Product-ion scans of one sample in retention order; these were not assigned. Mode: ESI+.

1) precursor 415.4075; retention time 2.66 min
M/Z = 413.2685 397.1427 337.1626 333.0899 313.8942 309.1843 287.9590 281.0383 271.1557 266.0681 258.1368 245.1827 245.0954 240.1024 235.0295 222.1363 219.0626 204.1062 202.1097 177.1080 175.0958 164.1159 133.0860 120.9820 116.0754 110.0687
Height = 58 17 44 64 69 69 44 69 69 36 58 66 77 53 55 63 55 47 48 58 58 66 92 100 72 61

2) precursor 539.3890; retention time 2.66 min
M/Z = 537.2130 536.0974 532.6888 524.1714 515.7951 511.6727 507.5042 499.0136 445.9113 428.2068 407.1827 403.2212 384.9836 375.1380 366.1888 364.1924 360.9490 348.1427 323.2241 319.1799 317.1744 291.1147 290.0903 283.1472 217.0732 213.1159 207.0936 205.0711 194.0972 169.0520 165.1039 159.0872 150.8416 150.0582
Height = 100 49 38 58 46 44 50 57 50 50 33 35 35 54 64 28 68 74 56 39 49 58 49 50 68 63 32 47 72 75 47 57 24 72

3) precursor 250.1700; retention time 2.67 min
M/Z = 248.0952 244.1027 235.0875 232.0676 217.1348 216.1332 215.9986 208.1401 205.0853 200.9628 193.0562 187.1004 185.1105 183.0210 125.0160 116.0153
Height = 45 9 62 71 98 93 78 80 100 75 84 53 84 56 75 31

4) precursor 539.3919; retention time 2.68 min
M/Z = 537.2271 537.1256 536.2399 535.5679 520.0840 513.0919 497.2285 481.4963 475.9495 460.5220 383.0730 363.1338 348.0946 347.1448 343.1117 324.0190 323.0883 312.0884 305.1668 301.1153 298.1681 292.0391 283.1607 279.0737 277.1754 269.0660 255.0800 240.1426 235.2463 207.9967 182.0881 176.0386 175.1183 175.0551 175.0341 172.0823
Height = 60 71 47 42 60 60 60 39 100 45 71 71 77 71 65 50 94 53 66 84 48 76 63 89 39 82 63 65 58 63 66 65 63 58 45 76

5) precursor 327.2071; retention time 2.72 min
M/Z = 325.1948 309.2089 307.1758 292.0696 291.1997 287.2740 287.0953 286.2783 285.2809 268.1659 267.2705 267.1616 259.0329 241.9963 233.1086 232.9324 229.9657 229.1516 218.0772 217.0528 215.1427 205.0370 201.1068 201.0052 197.1336 188.1198 184.0509 181.0531 176.0360 175.0370 148.9876 147.0486 123.0418 119.0475 111.1151 107.0543
Height = 34 34 39 38 41 32 32 72 34 41 30 41 40 29 34 38 33 36 34 39 35 29 41 34 41 51 32 32 30 100 32 61 43 40 30 41

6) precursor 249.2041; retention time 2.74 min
M/Z = 233.0661 232.1041 232.0768 231.1239 229.0101 224.0743 221.0759 217.1405 216.0864 216.0630 213.1076 207.0278 205.0449 204.0693 204.0324 203.0694 187.0678 187.0351 184.0536 173.0597 172.0562 167.0606 163.1055 161.0939 161.0636 159.0760 157.0650 156.0549 147.1281 145.0620 142.0888 140.0704 131.0863 129.0665 117.0335 97.0976
Height = 56 57 78 76 60 54 60 100 71 59 65 62 56 59 79 56 57 79 57 66 59 69 57 96 60 69 72 69 71 75 60 57 65 72 65 75

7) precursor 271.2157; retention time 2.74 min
M/Z = 269.1639 269.1313 251.1191 249.1056 247.0421 241.0531 230.2162 229.1095 229.0221 223.0211 219.0185 217.9978 213.0389 212.0802 210.1171 210.0565 209.1059 207.1022 207.0392 203.1210 197.0526 171.1100 165.1219 164.9761 163.1436 160.0877 150.0655 144.0620 134.0418 125.0784 124.0922 119.0463 111.8841 107.0851 94.9023
Height = 41 38 100 30 49 39 23 46 39 40 10 42 45 39 35 56 38 43 34 43 37 40 37 43 38 48 38 30 63 53 31 54 5 45 41

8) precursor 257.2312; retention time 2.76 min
M/Z = 255.1529 223.0982 207.1393 198.0789 197.0720 181.1896 173.9641 147.1159 147.0797 141.0871 129.9314 128.9850 123.0768 116.9624 107.0871 99.0484 95.0865
Height = 30 60 100 47 64 39 40 38 42 61 7 49 33 44 46 51 40

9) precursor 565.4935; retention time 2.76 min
M/Z = 563.1913 563.1407 562.3270 560.4552 560.2526 549.0848 545.2912 521.7686 521.1233 519.2897 484.7939 478.4965 477.1785 463.1704 457.2351 405.1453 403.1292 392.1695 384.1016 357.1744 323.1524 323.1095 321.1559 301.1102 297.1654 295.0663 283.1404 276.2649 264.9396 257.8842 250.1649 237.0686 223.1101 219.0625 189.0515 110.0457
Height = 34 100 32 32 40 35 37 54 33 40 39 38 39 39 35 33 32 41 36 48 29 45 54 36 63 34 52 39 53 35 46 39 33 38 35 33

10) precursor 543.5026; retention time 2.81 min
M/Z = 541.2980 541.2531 541.1847 539.2952 525.3203 509.2586 499.2820 498.5021 455.2521 454.1557 437.2372 428.4294 375.1960 367.1949 342.0913 330.6504 323.1419 307.1060 305.1595 301.0579 288.9933 285.0020 266.1591 263.1614 262.1326 261.1266 239.0799 231.0956 182.0452 177.1095 167.0879 151.0959 140.0633 137.0581 135.0874 133.0837
Height = 40 60 78 38 36 40 36 36 52 59 47 38 50 42 39 51 41 45 43 41 42 40 40 35 47 40 41 38 35 46 44 64 38 43 48 100

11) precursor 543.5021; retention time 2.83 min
M/Z = 541.2759 541.1820 461.2607 446.7183 438.1797 437.2596 426.4667 413.0945 375.2382 370.2477 351.1789 343.1077 325.0853 324.1298 319.7346 310.0666 300.1435 281.0182 246.1370 237.1054 226.1162 220.1002 208.0970 195.1270 181.0510 178.0825 177.1091 176.1440 169.0597 167.0734 157.8122 137.0557 137.0184 117.0571 116.0667 99.0425
Height = 31 56 54 49 43 44 42 39 36 31 59 48 39 40 39 53 43 45 35 31 33 34 37 30 100 37 43 52 42 47 33 33 46 53 38 40

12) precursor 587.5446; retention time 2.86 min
M/Z = 585.1721 581.3083 569.2999 567.2032 545.1943 529.0900 515.0546 513.2183 449.2543 411.2164 389.1298 349.1792 339.1388 339.1132 337.1190 320.1230 305.1506 287.1597 279.0372 271.1461 266.1072 263.0647 252.1457 243.1152 213.1190 199.0943 197.0722 196.1682 195.0800 183.0669 177.1160 163.0750 161.0586 155.0622 133.0889 99.0446
Height = 42 42 40 45 36 45 49 42 36 39 34 41 40 34 34 48 81 40 46 61 43 40 40 40 39 50 53 43 40 38 52 36 46 56 100 55

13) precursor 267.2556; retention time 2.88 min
M/Z = 265.1961 265.1391 265.1054 260.0430 249.1089 247.0999 244.0813 228.8960 223.1432 219.0099 207.1798 207.0939 190.0573 163.9938 145.0982 144.9089 143.0750 134.0972 129.0508 122.9622 115.0552 97.9624 97.0683
Height = 21 100 28 32 31 32 30 32 23 39 44 24 29 41 22 34 38 39 41 32 32 28 36

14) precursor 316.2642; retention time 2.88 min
M/Z = 307.8706 305.1550 305.0906 292.1856 287.0855 279.1405 278.1440 276.0736 274.1330 265.1410 242.9975 235.9154 233.0633 222.0952 211.0790 208.1060 203.0390 200.0277 199.9883 195.0801 183.1047 179.1227 155.0747 149.0558 145.0191 144.9855
Height = 59 71 85 95 75 59 56 88 92 41 92 54 80 69 49 100 58 73 42 80 63 92 64 83 56 58

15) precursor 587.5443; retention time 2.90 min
M/Z = 585.2824 548.6804 543.3030 543.1662 499.2775 437.2370 414.1394 393.2350 393.2037 380.1425 360.2278 349.1906 347.1712 339.1355 333.9772 331.1696 309.1883 305.1562 298.0792 261.1434 219.1219 211.0906 199.0960 198.0723 182.0481 173.0706 156.0725 155.0658 151.0937 133.0844 131.0660 125.0585 122.9998 117.0897 109.0629 85.0074
Height = 44 32 44 31 38 46 47 39 30 30 36 41 33 39 41 35 36 100 33 46 37 33 48 32 30 34 30 37 42 41 30 39 31 41 36 39

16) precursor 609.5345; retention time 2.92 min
M/Z = 593.0112 567.0995 552.6823 536.2827 529.6628 523.5985 505.1140 503.3088 494.8802 488.1172 487.2779 467.0965 461.2018 413.9896 395.1354 384.2311 352.1745 341.9998 339.1611 323.1388 311.0982 303.0530 288.2230 279.1305 277.0830 265.0698 234.0639 226.0269 209.0688 208.0716 205.9872 190.1973 168.0732 167.0737 137.0583 97.0311
Height = 59 58 86 100 72 74 57 59 81 81 71 58 55 58 58 55 71 57 74 70 64 84 71 64 80 62 68 65 67 64 67 64 77 59 55 78

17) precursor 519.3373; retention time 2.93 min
M/Z = 515.1635 475.1690 471.1479 465.2447 442.0922 439.6563 435.0288 398.0242 396.6558 390.1986 365.1848 365.1392 359.6653 357.1362 346.1042 341.2128 340.9592 338.0590 325.1989 325.0973 321.8916 305.1324 302.0950 291.0609 283.1544 263.1036 262.9552 253.0346 239.7884 237.0845 231.0990 228.0688 219.9533 159.1151 153.0519 141.0638
Height = 63 72 67 63 54 59 80 56 63 59 74 67 94 91 57 48 61 100 80 89 59 67 78 87 56 72 78 67 61 91 74 57 57 81 61 67

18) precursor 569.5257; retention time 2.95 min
M/Z = 567.1713 566.3860 537.0763 516.3075 515.3448 509.2959 502.1272 491.2002 453.1567 432.6540 422.1805 405.1667 400.1476 397.7191 397.0210 391.1037 389.1503 362.1664 361.1728 361.0673 348.9950 343.1015 329.0936 313.1588 309.1573 292.0739 251.1267 218.0748 200.0955 194.0950 189.0549 182.0913 182.0376 160.0831 137.0562 92.1068
Height = 36 55 42 55 43 40 46 45 38 47 36 45 35 49 63 46 34 100 66 66 43 37 45 52 35 55 48 52 45 48 45 40 40 48 57 46

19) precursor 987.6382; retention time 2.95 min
M/Z = 982.9009 941.3633 809.0323 692.2794 685.1668 653.8229 648.2126 628.3202 599.1968 574.9843 533.1728 523.1030 510.0686 507.1830 507.1309 506.1314 505.1331 505.0431 503.3988 501.1768 489.1264 459.7890 394.9540 365.0750 345.1059 343.0978 325.0952 304.0458 298.8565 255.0171 249.1188 247.1190 224.8411 202.0934 182.0107 181.0506
Height = 8 7 8 7 9 10 7 8 7 8 8 7 6 8 9 44 100 8 10 11 10 9 7 8 7 22 7 7 7 9 7 7 7 7 10 9

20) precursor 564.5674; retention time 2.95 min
M/Z = 562.7301 562.2581 548.3344 547.3342 546.4182 532.0568 515.1506 511.1343 505.1371 471.1528 417.1055 409.0372 397.2668 353.2116 352.1092 352.0495 351.0384 344.2299 339.1249 321.1606 315.1233 309.1859 307.1557 293.0643 273.0242 272.0912 263.1234 249.1094 233.0819 229.9844 220.1396 145.0528 137.0562 135.1063 120.0779 119.0878
Height = 39 47 74 100 36 29 34 34 32 33 29 31 45 32 46 35 30 36 32 30 29 39 34 31 32 29 35 41 30 29 46 32 54 35 37 39

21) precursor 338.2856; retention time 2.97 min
M/Z = 336.1561 329.1708 328.6752 327.6710 327.1729 323.2360 319.0815 305.1543 303.1480 290.1862 283.0411 280.0994 279.1216 278.2474 271.0224 261.1325 252.1241 247.0723 237.0941 217.1034 212.9976 208.1053 191.0686 177.0121 171.0637 165.1275 165.0815 157.0663 151.0940 109.0984 100.9711
Height = 45 74 56 64 100 35 37 65 40 31 45 42 42 33 32 39 42 38 31 36 40 50 44 47 33 35 47 47 31 37 35

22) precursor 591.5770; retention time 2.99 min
M/Z = 589.3410 587.9602 518.7395 505.1649 493.6830 432.9990 421.7277 417.1470 397.2360 386.1852 373.1731 363.1355 340.2112 339.1733 331.1117 330.0371 327.2054 307.1504 303.0826 295.0680 283.1620 281.1265 266.0727 265.1554 261.1168 242.0222 234.1134 233.1128 232.1870 221.1380 201.0457 183.0704 177.1098 136.0751 136.0357 133.0861
Height = 47 40 32 34 35 32 42 38 30 32 29 31 38 32 37 40 29 29 31 40 37 34 33 42 36 43 32 35 31 68 35 41 79 38 30 100

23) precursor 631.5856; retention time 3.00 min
M/Z = 629.3146 629.2137 603.1843 594.2011 587.3315 573.2309 569.3118 555.0773 488.1013 438.2321 435.0843 426.2415 414.2988 402.0653 398.2083 367.1585 363.2076 357.2140 349.1849 343.0961 327.1234 323.1435 305.1613 301.0961 267.1681 267.0604 265.0847 264.8925 263.0336 218.1311 195.1281 181.0468 177.1149 173.0817 165.0459 163.0834
Height = 100 74 54 43 41 45 41 60 64 46 42 51 50 49 49 48 44 41 50 40 47 46 47 42 41 41 49 40 46 46 42 93 63 47 42 41

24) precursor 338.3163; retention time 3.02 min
M/Z = 327.1924 327.1623 321.9993 319.2776 319.1496 318.1727 316.6730 307.6762 307.1684 297.0847 294.1390 287.1642 281.1465 260.1242 255.1384 255.0558 239.1533 221.1391 220.1283 219.1162 217.1037 201.0023 199.0923 197.1091 187.0796 177.1103 151.0967 133.0845 131.0710 130.9981 111.0485
Height = 33 31 28 32 28 34 46 33 44 37 32 35 34 29 35 37 51 44 46 48 29 31 29 48 29 28 29 100 46 38 32

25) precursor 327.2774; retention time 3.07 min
M/Z = 325.2008 325.1529 318.6943 311.1024 309.1505 307.0653 301.1232 293.1906 293.1021 285.2751 283.1351 281.0661 275.2021 270.0798 265.1384 256.1342 256.1092 255.3225 251.0985 231.1751 226.1142 209.1441 182.0780 181.1210 179.0778 166.0878 165.0688 163.0679 160.9909 155.0995 148.9857 143.0825 138.0365 137.0959 137.0579 133.0885
Height = 50 34 34 32 32 57 45 44 32 40 40 43 32 39 34 52 34 47 42 34 35 31 36 37 38 100 40 46 40 57 38 33 35 41 70 88

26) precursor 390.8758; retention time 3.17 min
M/Z = 389.1743 383.7198 383.2225 382.7159 382.2227 382.1753 376.2621 353.0251 350.1855 318.1618 311.1201 307.1702 306.6785 298.1658 298.0731 296.1502 285.1583 274.1387 268.1604 263.1465 250.7172 230.1070 219.1225 209.0837 192.9464 192.0768 177.1091 177.0492 164.0681 111.0547
Height = 32 29 50 74 100 32 25 30 25 32 25 25 32 28 24 31 42 29 25 27 27 56 30 30 25 25 30 26 25 28

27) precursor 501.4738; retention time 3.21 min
M/Z = 499.8023 499.7668 499.2772 491.2709 490.7706 490.2601 486.7605 485.2558 481.2523 481.1353 479.2715 476.7369 443.1479 415.1563 404.7263 371.1761 347.1124 338.6927 338.1875 329.0540 314.1774 304.0597 301.1658 285.1571 285.1103 271.0956 243.1175 239.1483 207.1372 197.1174 195.1277 181.0470 177.1099 161.1322 133.0891 111.0420
Height = 33 33 40 46 100 69 31 31 33 48 77 30 29 29 43 30 29 29 29 29 36 32 31 41 28 31 51 30 29 33 39 30 34 28 31 29

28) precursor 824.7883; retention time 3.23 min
M/Z = 823.2692 822.7695 822.3129 820.7843 807.4780 807.3116 782.0637 767.4690 757.9069 743.2800 663.6639 587.7509 530.5289 529.2051 520.2754 479.2205 472.1290 458.9824 448.1041 415.1363 413.3219 407.9749 368.1150 341.0879 316.1057 315.1229 304.1079 283.0774 271.0990 245.0461 218.0599 205.0425 195.1219 181.0481 163.0752 153.0889
Height = 69 55 75 75 100 48 50 61 60 49 48 44 50 49 56 58 70 50 44 48 50 44 48 60 52 45 46 56 48 54 46 54 60 54 52 62

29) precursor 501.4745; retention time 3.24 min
M/Z = 499.2464 499.1544 498.8013 490.7676 487.2605 485.2332 481.2831 479.2858 463.1741 451.1041 409.1011 406.1723 404.7378 400.8759 388.0554 383.1320 371.0722 347.1639 344.1081 341.1246 325.1093 324.2200 319.1912 317.1006 271.0973 251.0192 207.1026 199.0952 191.0298 179.9092 177.1099 138.0619 137.0607 133.0878 110.9748 103.0591
Height = 72 100 52 83 53 48 56 62 48 51 46 61 49 47 67 65 46 48 55 52 52 57 55 45 52 45 53 53 61 57 49 55 56 90 48 55

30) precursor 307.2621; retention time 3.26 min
M/Z = 305.1643 305.1286 304.9175 300.7828 295.0881 291.1973 289.1432 288.1830 273.2053 268.0886 267.1185 263.1139 261.1550 261.0103 255.1285 255.0872 248.0698 247.1286 245.1275 245.0434 228.0332 223.9708 219.0899 211.0939 209.1181 195.1028 193.0459 182.0538 181.1207 174.9952 156.1126 145.1392 121.0612 104.9975 97.0117 95.0849
Height = 56 80 38 28 49 56 51 25 42 52 59 38 72 23 46 79 46 34 42 59 70 55 42 73 48 82 100 63 55 93 68 41 68 61 49 72

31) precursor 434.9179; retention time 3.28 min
M/Z = 433.2889 433.1233 427.2500 426.7418 426.2408 419.2395 396.1144 391.2148 390.7386 382.7166 382.2146 373.8538 362.1844 352.0876 348.1557 340.1771 331.1624 317.1371 316.1984 306.1573 293.6819 274.1403 269.1489 268.0857 252.1300 240.1222 212.0928 195.0586 190.9864 181.0540 158.0531 144.0746 137.0565 131.0733 111.0443
Height = 19 22 58 58 100 20 18 24 28 34 21 23 24 19 23 24 19 23 23 20 23 22 20 20 30 19 27 21 24 21 21 21 19 18 20

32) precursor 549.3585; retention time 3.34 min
M/Z = 547.1650 546.6717 546.1541 545.8624 545.3047 534.1312 521.1636 490.9377 447.1003 445.1333 433.0082 418.3803 404.2437 390.9676 345.1554 343.0993 335.1402 330.1029 327.2025 294.7747 243.1199 228.9003 226.7737 221.0035 213.0768 209.0815 205.9569 200.0964 197.0512 188.1047 178.1104 161.0950 146.0738 135.0444 133.0860 127.0767
Height = 72 68 65 65 65 65 61 57 91 99 58 54 100 58 67 68 55 61 70 62 78 58 59 70 72 72 94 59 78 55 64 62 67 70 68 75

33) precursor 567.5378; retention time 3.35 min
M/Z = 565.3155 564.8217 558.8307 557.3349 556.7999 547.2860 545.8299 545.3140 540.6909 519.6656 504.3122 470.2698 464.2864 461.7644 439.2166 351.0473 344.0952 343.1017 339.1960 328.1715 323.1978 323.1513 323.1156 287.1513 272.1445 239.1462 231.1184 199.0965 190.0639 189.1268 181.0450 177.1087 155.0756 133.0850 131.0531 125.0614
Height = 48 100 36 34 33 30 35 50 32 30 30 32 30 29 31 35 40 67 33 36 30 32 39 66 30 38 28 37 33 33 45 32 44 79 29 29

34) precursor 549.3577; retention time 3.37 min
M/Z = 547.2330 547.1905 541.3252 534.2924 531.1967 529.2173 523.5287 521.1989 507.1808 465.1445 461.3114 457.3026 447.7318 437.1632 435.2639 398.0782 395.2010 389.1796 355.2544 345.1481 345.0631 332.2215 311.1001 309.1097 297.1438 293.1338 287.0502 282.9719 252.0968 246.1920 246.1452 209.0844 181.0491 176.0715 141.0481 98.9126
Height = 69 67 82 55 88 65 61 84 100 92 86 98 80 59 49 98 43 98 53 61 67 76 80 88 96 84 65 100 57 100 76 67 100 78 53 96

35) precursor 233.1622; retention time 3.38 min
M/Z = 231.1004 216.1143 206.0884 203.0289 201.0942 195.0646 192.1353 192.0810 191.9616 190.9566 155.0633 151.0726 121.9413
Height = 63 81 60 60 100 43 71 49 69 44 66 70 57

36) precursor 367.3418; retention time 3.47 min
M/Z = 365.4080 365.2559 365.1972 365.1277 349.1957 349.1639 335.1772 333.2019 325.2407 324.1614 323.1232 310.1991 309.1678 308.1557 307.1924 307.1435 305.0616 291.1507 288.0494 286.1477 265.1397 252.1314 251.1234 249.0732 243.0768 225.1558 219.0174 193.1270 175.1093 174.0865 151.0019 145.0609 142.9309 139.9562 132.0118 124.9815
Height = 33 29 37 45 29 32 36 33 22 29 22 36 100 30 22 28 24 36 29 29 24 29 55 23 27 26 38 22 28 22 27 22 29 34 28 26

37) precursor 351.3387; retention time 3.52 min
M/Z = 349.2007 349.1533 349.1198 347.9421 344.2845 340.3378 335.2542 331.1931 327.2000 308.8657 294.2190 293.1516 291.1755 291.1042 288.1646 286.1616 277.0854 265.1433 248.2984 235.1327 235.0962 231.0435 213.1269 207.1329 201.0496 200.1083 174.8647 168.1365 167.1086 149.0911 148.9891 132.0440 125.1442 108.9641
Height = 86 31 45 32 31 55 38 41 42 54 24 51 42 40 21 46 38 37 51 100 45 39 37 42 35 37 41 43 40 39 42 81 35 44

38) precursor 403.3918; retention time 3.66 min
M/Z = 401.2159 392.1299 375.2224 373.8821 367.2438 332.1203 322.0724 317.1118 314.1157 312.1438 295.0383 291.0596 287.1450 276.0724 265.1668 251.1313 250.1106 245.1413 243.1509 231.1400 229.1054 221.1311 219.0145 217.1133 207.0009 177.1401 177.1095 166.0912 162.0666 159.1012 152.0576 150.0546 107.0840 103.8715 102.9790 98.9840
Height = 40 42 45 43 36 53 47 100 40 36 40 37 35 35 62 36 53 34 47 39 35 62 40 37 45 53 64 47 36 54 49 39 37 39 37 42

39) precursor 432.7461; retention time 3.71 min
M/Z = 432.7445 430.9170 393.2266 386.1207 361.1797 352.8477 331.1969 309.1560 307.1657 287.1825 279.8382 276.1488 271.0930 266.1065 265.1735 254.1490 250.8258 243.1439 221.1376 199.1239 190.1166 188.1052 181.0496 178.1083 177.1102 175.0806 155.0975 151.1121 150.0670 144.0706 133.0845 124.0779 112.8915 102.0685
Height = 21 22 20 23 19 21 21 22 44 24 28 22 20 29 37 21 26 20 74 100 20 23 30 24 61 23 36 21 19 21 38 23 25 23

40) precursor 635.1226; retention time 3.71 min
M/Z = 633.3878 633.3384 633.2720 633.1674 632.3115 617.1963 612.7748 610.7765 608.2120 607.0397 601.3316 575.3559 568.6834 561.6442 555.7601 553.3608 549.1933 533.8109 505.2480 481.0994 457.1336 421.0926 411.2445 403.1375 369.1267 349.2053 331.1862 309.2015 295.0866 291.1584 278.7075 266.1098 208.0561 188.0916 167.0674 129.1040
Height = 44 100 39 38 37 42 57 55 37 43 37 37 47 36 46 42 43 50 43 37 37 57 35 41 43 49 42 43 38 38 44 37 47 58 43 44

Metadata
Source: Homo sapiens
MS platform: maXis
Material: skin swab
Method: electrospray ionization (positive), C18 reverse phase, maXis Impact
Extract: ethanol-water (1:1)
Clinical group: healthy
Data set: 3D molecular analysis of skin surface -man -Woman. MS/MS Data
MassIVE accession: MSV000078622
